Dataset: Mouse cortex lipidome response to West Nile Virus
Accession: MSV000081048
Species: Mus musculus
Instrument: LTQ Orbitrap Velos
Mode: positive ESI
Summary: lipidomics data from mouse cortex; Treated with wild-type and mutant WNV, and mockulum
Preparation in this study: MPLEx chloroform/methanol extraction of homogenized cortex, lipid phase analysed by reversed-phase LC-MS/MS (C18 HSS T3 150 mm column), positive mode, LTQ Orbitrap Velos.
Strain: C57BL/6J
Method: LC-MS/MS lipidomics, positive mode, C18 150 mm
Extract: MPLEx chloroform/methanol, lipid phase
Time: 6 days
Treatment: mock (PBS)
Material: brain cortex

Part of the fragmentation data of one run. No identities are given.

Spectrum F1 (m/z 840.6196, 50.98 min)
655.5756 100
781.3162 54
657.4165 49
653.6833 47
654.7915 28
699.6354 13
822.5836 12
782.5797 11
742.6180 11
658.2549 9
184.0802 8
652.6968 6
703.3727 5
656.5323 5
755.7574 3
453.4979 2
823.8262 2
769.3979 2

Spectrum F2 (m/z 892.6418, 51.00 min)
834.6514 100
709.5203 44
564.1562 37
707.3816 34
805.4435 24
833.6230 24
832.7319 13
874.6879 13
651.5361 11
385.0262 11
608.3206 9
708.3914 9
794.6451 9
521.1545 7
804.2642 5
297.8969 4
627.5443 4
533.1908 4

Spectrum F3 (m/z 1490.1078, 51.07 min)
758.5880 100
732.6770 87
746.6134 14
772.6014 13
915.6121 6
1431.1805 6
941.6265 5
782.6007 2
783.6383 2
706.5475 2
759.5992 1

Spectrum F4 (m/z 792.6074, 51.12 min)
623.5997 100
651.3744 10
774.7526 8
536.4381 7
183.9936 5
676.5131 5
775.5311 4
392.3562 4
509.2141 4
728.7944 4
493.4705 3
746.3610 3
692.7720 3
341.3693 2
733.8390 2
358.2545 2
401.4449 2
624.4523 1

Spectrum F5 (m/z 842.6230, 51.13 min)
673.7426 100
625.4503 42
825.5940 29
755.7056 27
743.9751 11

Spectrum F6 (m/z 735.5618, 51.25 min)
184.0730 100
185.0766 32
186.0773 23
124.9996 3
187.0806 3

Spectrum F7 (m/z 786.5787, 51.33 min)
184.0729 100
186.0773 42
185.0765 41
187.0806 9
124.9995 4
188.0816 1
127.0039 1
104.1070 1

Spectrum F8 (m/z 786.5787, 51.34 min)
184.0058 100
185.0546 39
186.0675 37
187.0700 10
645.5674 4
187.9977 4
757.0184 3
602.6212 3
678.7015 3
528.4285 2
339.3993 2
769.0233 2
499.3516 1
603.4624 1
768.3518 1

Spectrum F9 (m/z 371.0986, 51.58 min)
285.0086 100
355.0689 18
266.9977 16
299.0605 8
281.0504 7
268.9778 5
149.0445 5
339.0375 3
111.0436 2
195.0351 2
167.0554 2
129.0538 2
91.0572 1

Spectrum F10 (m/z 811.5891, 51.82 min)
184.0213 100
184.9969 37
186.0179 25
713.4409 16
524.5725 2
187.0683 2

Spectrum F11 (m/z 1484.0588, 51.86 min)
720.5411 100
721.6014 68
1445.3430 24
762.5199 15
1279.0039 12
1466.9769 12
764.8085 9
677.6925 9
763.6006 8
722.5611 8
810.7341 7
1101.7080 7
474.1945 7
690.8241 7
782.6521 6
675.6091 5
743.6074 3
834.7786 3

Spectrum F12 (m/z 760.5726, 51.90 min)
184.0345 100
185.1039 27
186.0408 27
367.1552 5
369.3058 3
455.1856 2
506.5619 2
504.4183 1

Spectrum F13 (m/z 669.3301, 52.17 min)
650.7194 100
624.4092 88
482.9793 84
571.6655 75
182.9435 58
654.3004 58
394.4619 57
402.2852 55
652.6184 55
499.5313 54
613.4193 48
431.3425 45
496.3586 44
385.0247 40
612.4396 40
468.0008 34
465.4832 33
340.0025 33

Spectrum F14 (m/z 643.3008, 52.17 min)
626.3515 100
625.3284 34
450.3452 23
269.1139 23
268.3054 13
284.3322 11
304.3436 11
415.3705 10
342.2059 10
499.5222 9
535.4623 8
377.2002 4

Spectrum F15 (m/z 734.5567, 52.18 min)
183.9634 100
185.0678 28
186.0663 11
497.5034 3
498.5186 2
495.4527 1

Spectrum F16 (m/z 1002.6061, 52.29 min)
404.1412 100
324.2711 12
379.7219 11
348.1113 11
808.9301 10
289.2422 9
419.8507 8
387.2553 7
984.8923 6
313.2363 5
353.2931 5
746.3346 5
967.6788 5
749.6709 5
910.7537 4
580.5745 4
956.1378 4
610.6372 4

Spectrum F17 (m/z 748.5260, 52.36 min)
388.2517 100
361.2637 23
184.0022 17
730.5133 15
607.5173 7
184.9880 5
624.4935 2
577.5210 2
290.1949 1
389.3536 1
484.2980 1
185.9925 1

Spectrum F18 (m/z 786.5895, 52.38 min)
183.9870 100
185.0502 39
743.5552 15
186.0583 9
645.5077 6
768.3923 5
487.4938 4
744.7545 4
530.4183 3
770.2939 2
458.2066 2
523.3146 2
382.7380 2
616.9083 1

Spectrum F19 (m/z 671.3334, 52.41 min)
445.2037 100
653.5655 96
351.4349 91
426.4685 63
419.3709 56
417.4998 47
485.4529 31
639.7284 26

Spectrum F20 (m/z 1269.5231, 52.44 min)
619.5444 100
618.4164 25
1251.9108 23
617.5221 23
663.1639 20
1250.8376 15
642.4931 14
941.5847 13
1237.9103 13
640.7803 10
601.5465 10
1086.8225 9
489.3387 9
949.6891 9
883.9357 9
635.4366 9
383.2968 9
645.5629 8

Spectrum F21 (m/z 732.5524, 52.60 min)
184.0981 100
725.6121 6
669.7916 5
714.8059 3
343.2083 1

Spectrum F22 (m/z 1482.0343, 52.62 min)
184.0728 100
1298.3052 17
313.2740 10
600.5040 9
965.5685 5
1220.3020 5
717.8942 5
207.8480 5
1026.4941 5
599.4850 5
850.4921 4
688.7426 4
152.9564 4
124.9997 4

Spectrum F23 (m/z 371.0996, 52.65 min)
285.0085 100
266.9982 16
299.0607 13
281.0499 11
149.0443 8
268.9778 8
355.0677 4
195.0346 3
116.9676 3
167.0546 2
91.0569 2
111.0434 1

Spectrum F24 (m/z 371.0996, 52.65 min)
355.2596 100
356.2023 10
177.1699 8
129.0970 7
329.2124 5
259.2831 4

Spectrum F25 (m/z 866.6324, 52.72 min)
725.6992 100
648.4502 74
807.5270 47
806.4677 27
478.4358 22
528.5383 21
768.5200 21
750.7153 17
649.2659 15
554.5312 14
257.0890 14
270.1162 11
683.4689 5
184.0911 5

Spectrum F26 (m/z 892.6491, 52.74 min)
709.4832 100
833.4390 52
707.5315 16
874.9038 11
708.5330 9
710.5542 7
564.3926 6
674.7991 4
832.1564 4
856.8795 4
587.4596 3
750.6970 3
586.2645 3
801.7150 3
704.7617 2
385.3745 2
725.5092 2
805.7229 2

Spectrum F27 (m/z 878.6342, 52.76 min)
822.4329 100
860.5717 21
818.3356 16
693.6178 15
835.5131 12
737.5500 12
606.8918 10
494.4667 9
833.9340 9
820.8115 7
791.5828 7
819.6465 6
605.4702 6
639.6001 6
861.6909 5
245.9910 5
355.1698 5
707.8683 4

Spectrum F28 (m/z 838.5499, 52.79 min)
653.5691 100
697.6268 20
795.5409 19
652.7028 10
740.7229 5
651.5238 3
654.4822 2
715.5831 1
779.4355 1

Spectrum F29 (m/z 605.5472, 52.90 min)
605.5396 100
265.1573 34
267.1683 12
321.2153 10
247.1800 7
266.1908 5
531.4624 5
249.2477 3
549.5602 2
137.1147 2
268.2459 2
149.0366 2
135.0377 2
151.0385 2
323.2675 2
163.1564 1
303.3620 1
179.1645 1

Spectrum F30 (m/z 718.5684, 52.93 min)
621.7427 100
673.4177 81
184.0673 73
377.1752 70
396.0001 61
198.0919 51
614.9617 49
594.3897 49
700.8146 48
577.5963 36
307.1845 32
297.0727 27
416.3921 23
267.9713 21
713.9048 19

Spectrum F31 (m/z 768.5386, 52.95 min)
600.6008 100
711.6223 79
709.5498 62
430.2779 40
627.7994 15

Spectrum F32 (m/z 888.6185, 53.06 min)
283.0181 100
623.4982 33
146.9808 19
284.0221 17
606.5511 17
184.0730 16
262.0822 11
747.4821 9
321.3856 6
705.3975 6
262.0487 6
751.6817 5
210.1430 4
144.9044 4
158.1302 4
329.6861 4

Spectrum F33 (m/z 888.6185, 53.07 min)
806.6146 100
282.9295 67
628.5180 45
703.5526 34
829.5298 31
828.5778 21
747.6138 19
870.2983 18
845.5072 14
606.7988 12
262.1674 10
816.8860 10
807.2427 9
787.6410 7
650.6272 6
564.3878 6
741.3583 6
790.6659 6

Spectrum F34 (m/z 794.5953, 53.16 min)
183.9802 100
653.6132 48
735.4894 38
184.9781 24
186.0359 8
614.5359 8
611.6525 6
632.5469 5
403.2460 3
652.6365 3
651.6375 2
776.5493 2
696.6503 2
625.5940 1

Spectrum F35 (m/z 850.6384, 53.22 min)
184.0726 100
218.0572 11
665.5469 10
262.0477 8
345.0009 7
358.2369 7
164.8951 7
448.3897 6
488.2390 6
549.4811 6
119.1382 6
593.6515 6
644.3552 6
226.8726 6
228.9884 5
300.9936 5
532.2049 5
212.8113 5

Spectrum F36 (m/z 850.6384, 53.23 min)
506.6907 100
511.1727 98
740.3124 89
248.1958 88
752.3730 85
399.3554 80
670.7681 62
818.8635 61
509.1552 58
490.3256 57
832.5269 54
807.7328 46
311.2710 37
727.4315 33
681.9692 33
225.0974 28
563.3038 20

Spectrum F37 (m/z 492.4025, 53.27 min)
474.6697 100
420.4431 72
447.5363 70
341.1896 55
481.5223 33
433.3008 22

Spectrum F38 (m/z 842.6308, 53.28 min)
657.6571 100
656.6841 17
701.5836 12
655.6578 10
784.7096 5
744.6481 3
755.7064 3
184.1107 2
745.6248 2
824.5938 2
826.3547 1
635.6771 1
782.8260 1
675.7557 1
825.4185 1
255.2491 1
559.6216 1
800.9491 1

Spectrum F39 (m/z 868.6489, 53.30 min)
727.7343 100
850.6545 32
683.7905 21
726.5680 20
385.2819 11
866.3978 8
781.6122 7
556.5350 7
623.9999 7
564.3517 6
787.5947 6
767.7076 6
655.6090 6
599.4742 5
292.0248 5
605.3871 5
809.4873 5
748.4761 5

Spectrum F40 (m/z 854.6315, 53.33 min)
836.6685 100
627.5498 80
756.4570 71
795.6215 55
375.1040 20
183.9529 19
757.8351 18
390.4374 11

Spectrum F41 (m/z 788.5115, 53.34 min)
745.4478 100
647.4603 99
729.4604 18
665.6145 7
603.5986 6
788.5231 4
648.1438 3
651.5320 2
770.7592 2
690.6709 2
183.9878 1
746.3445 1
432.1996 1

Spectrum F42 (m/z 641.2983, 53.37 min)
283.3120 100
353.1945 21
222.0011 16
622.6500 14
559.3710 12
287.1342 11
306.2710 11
275.2917 10
255.1418 8
381.3771 8
377.2378 6
546.4088 5
605.5485 4
467.4370 3

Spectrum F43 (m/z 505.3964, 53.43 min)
283.0459 100
282.0924 92
339.4197 89
455.5524 40
207.0648 17
280.9784 17

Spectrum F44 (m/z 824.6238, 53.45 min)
806.5271 100
726.4332 46
644.9524 41
766.5725 26
683.5312 19
262.2824 17
695.3900 17
744.3320 14
637.5036 13
184.0548 13
641.4143 12
727.1726 12
749.4741 11
639.7952 8
717.5282 7
740.5521 7
682.5902 7
768.4028 7

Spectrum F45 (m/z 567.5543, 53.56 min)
509.5562 100
549.3984 38
285.2404 20
339.4072 14
211.1699 8
367.9897 5
511.3681 5
283.2696 5
212.0884 4
367.3141 4
495.5974 4
512.1914 3
427.2946 3
453.4902 2
494.4635 2
468.6785 2
482.5163 2
510.4174 2

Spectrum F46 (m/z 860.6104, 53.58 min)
183.9830 100
675.6897 35
773.6270 11
653.6876 9
675.0652 9
207.9632 5
762.6118 5
693.5675 3
574.5339 3
842.9036 2
522.4730 2
184.9670 1
673.7219 1
677.4025 1

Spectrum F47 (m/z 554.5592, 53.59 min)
498.3984 100
256.1961 44
263.0089 37
466.5027 24
388.4606 22
475.6942 21
336.2815 18
497.4070 12
230.1754 9
537.5283 7

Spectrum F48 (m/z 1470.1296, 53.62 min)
735.6384 100
734.7520 77
736.5725 29
749.6492 15
748.6722 11
918.6727 6
750.6378 5
917.6840 4
737.5317 4
1410.0818 3
1411.1310 3
919.6345 2
820.7106 2

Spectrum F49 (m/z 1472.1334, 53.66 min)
184.0729 100
185.0765 21
186.0772 12
124.9995 4
736.5749 2
198.0883 2
735.5709 2
737.5774 1
187.0805 1
98.9839 1
104.1068 1

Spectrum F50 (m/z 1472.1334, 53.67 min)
736.6522 100
735.5865 86
737.5554 79
734.7705 26
749.5438 23
921.7789 16
1413.2380 10
548.4277 8
751.3086 4

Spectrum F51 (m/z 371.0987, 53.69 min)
285.0090 100
355.0691 32
266.9984 15
299.0610 7
281.0507 7
149.0445 5
268.9784 5
339.0377 3
167.0553 1
91.0568 1
129.0543 1

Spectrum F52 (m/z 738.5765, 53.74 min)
184.0728 100
186.0772 50
185.0765 46
187.0805 12
124.9996 3
188.0810 2
127.0040 1

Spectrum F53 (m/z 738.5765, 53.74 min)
184.0013 100
186.0155 58
185.0622 43
187.0580 11
188.0976 5
721.6091 1

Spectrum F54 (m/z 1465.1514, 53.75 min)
917.6753 100
734.5922 96
731.7289 91
748.4323 15
918.8035 13
837.5624 9
745.7799 7
530.7195 5
732.6792 5

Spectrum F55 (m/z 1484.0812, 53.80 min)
734.5544 100
753.6027 75
735.7068 65
737.8557 42
736.6813 40
750.7063 38
755.1731 28
748.8970 21
694.3723 20
716.4453 15
1367.1304 13
764.5953 12
1465.1864 11
749.6637 10
934.0659 9
756.7035 9
1275.5829 7
738.8538 7

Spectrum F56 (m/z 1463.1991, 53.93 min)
732.7263 100
731.6618 58
914.5967 41
915.7711 32
745.7435 7
746.7631 6
816.9104 5
916.6663 4
655.6187 3
368.1470 3
1002.7574 1

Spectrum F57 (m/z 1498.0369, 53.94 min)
749.5435 100
750.5730 73
748.5342 72
762.6261 63
761.6779 53
736.5540 43
735.6396 41
737.5531 27
763.6508 27
734.5909 25
364.1922 21
760.5989 19
365.1646 15
972.7914 15
385.3181 13
971.7961 10
970.8951 10
386.3167 9

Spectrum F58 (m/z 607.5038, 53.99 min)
279.2281 100
171.1341 18
467.4489 15
313.3397 11
137.0314 11
197.1369 10
324.3409 9
399.1801 8
471.2677 7
267.3070 6
200.9801 5
413.3749 5
589.5163 4
229.0531 4
163.1277 4

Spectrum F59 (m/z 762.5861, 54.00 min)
184.0040 100
185.0818 27
186.0352 14
523.3795 2
480.5173 1

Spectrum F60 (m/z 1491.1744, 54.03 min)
943.6222 100
760.5764 82
731.6097 49
774.6265 10
944.6575 7
745.6734 5
761.6521 4
756.6213 3
732.6244 2
713.6046 2
1432.2333 2
863.6058 2
914.6342 1
730.1011 1
856.0546 1
884.7306 1

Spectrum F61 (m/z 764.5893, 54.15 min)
184.0728 100
186.0771 46
185.0765 43
187.0805 10
124.9995 4
188.0814 2
127.0037 2
104.1069 1

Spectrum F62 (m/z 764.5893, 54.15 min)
184.0784 100
186.0011 52
185.0791 33
623.5640 27
187.0577 11
721.6405 7
524.0016 5
478.4259 2
454.8274 2
269.2657 2
188.0360 1
624.7329 1
578.7688 1
579.9417 1
746.6276 1
480.4178 1
482.6809 1

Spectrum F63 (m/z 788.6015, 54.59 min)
183.9986 100
185.0135 35
186.0559 16
603.6691 3
788.6082 2
504.3963 2
690.7085 1
770.9819 1

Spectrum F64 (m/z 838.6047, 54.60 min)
653.5917 100
184.0127 72
185.0999 24
186.0191 20
652.6415 13
262.0938 6
740.4341 5
524.3848 3
651.5865 3
187.0196 2
741.0413 2
478.6987 2
655.0367 2
529.5264 2
654.4137 1

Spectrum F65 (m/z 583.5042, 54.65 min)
279.1682 100
565.4913 76
499.5998 73
271.2790 48
555.5136 43
564.6392 38
263.2295 30
475.3642 29
203.2210 27
207.0918 22
285.2746 21
265.2644 21
201.1007 20
281.3010 17
317.0670 12

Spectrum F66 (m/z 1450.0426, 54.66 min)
725.5533 100
724.6079 64
726.5828 36
948.8170 20
364.2889 20
365.3029 19
947.9587 16
584.5714 14
583.5244 12
361.1666 9
947.0803 8
362.3011 3
706.5663 3
485.4412 3
1244.9855 2
986.8109 2
707.6908 2
1390.7554 2

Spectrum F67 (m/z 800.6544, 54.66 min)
184.0727 100
198.0885 35
185.0764 19
139.0146 6
124.9995 5
120.9667 4
633.3673 3
641.9954 3
504.2714 3
441.3513 3
591.4180 3
109.0349 3
97.1040 3
719.5070 3
94.9160 3

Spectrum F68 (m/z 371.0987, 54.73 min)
285.0086 100
266.9981 15
355.0688 13
299.0606 7
281.0498 7
149.0445 6
268.9773 5
339.0356 2
91.0569 2
167.0546 2
111.0440 1

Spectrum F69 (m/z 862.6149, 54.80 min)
184.0604 100
677.6704 56
185.0893 27
775.5930 22
655.6948 20
207.9545 17
764.8124 10
620.7291 6
695.7705 6
721.4886 5
651.6030 5
552.5541 4
816.3956 4
844.8055 4
186.0973 4
802.6003 3
779.4926 3
533.4764 3

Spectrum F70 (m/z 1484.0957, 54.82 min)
760.6290 100
734.5771 15
984.5131 12
750.6158 11
763.6616 8
1466.1687 8
1451.8514 7
748.9122 7
735.9040 7
1424.0853 7
736.6763 5
749.6309 5
552.1608 3

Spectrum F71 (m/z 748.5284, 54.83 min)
704.5480 100
625.5211 59
184.1097 36
705.6440 27
606.6036 15
364.3537 14
703.5951 12
624.6270 11
387.3164 10
386.3188 7
164.0884 6
507.1208 6
385.3022 6
482.3283 5
461.2281 4
603.6646 3
607.5341 3
706.3063 3

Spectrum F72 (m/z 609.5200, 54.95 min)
305.2205 100
591.5405 55
279.2849 37
535.5355 31
517.5538 27
269.2747 25
287.2368 16
285.1947 16
281.1179 15
303.1746 14
267.1747 9
135.0803 9
573.5485 8
271.2690 8
157.1132 7
367.3205 7
211.1407 7
175.1143 7

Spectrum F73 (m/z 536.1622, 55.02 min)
299.0608 100
281.0504 85
149.0444 61
415.0353 47
344.9752 23
359.0274 16
221.0837 14
167.0549 13
341.0168 12
223.0629 11
326.9644 7
239.0943 6
147.0651 4
225.0423 4
355.0691 3
503.1060 3
297.0820 1
283.0300 1

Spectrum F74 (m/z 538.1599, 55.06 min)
149.0443 100
301.0577 88
299.0605 75
283.0471 74
281.0500 62
417.0332 51
346.9726 38
300.0612 37
282.0503 31
151.0411 28
361.0247 19
167.0548 19
344.9742 16
221.0833 15
223.0657 12
343.0141 12
150.0431 12
345.9748 11
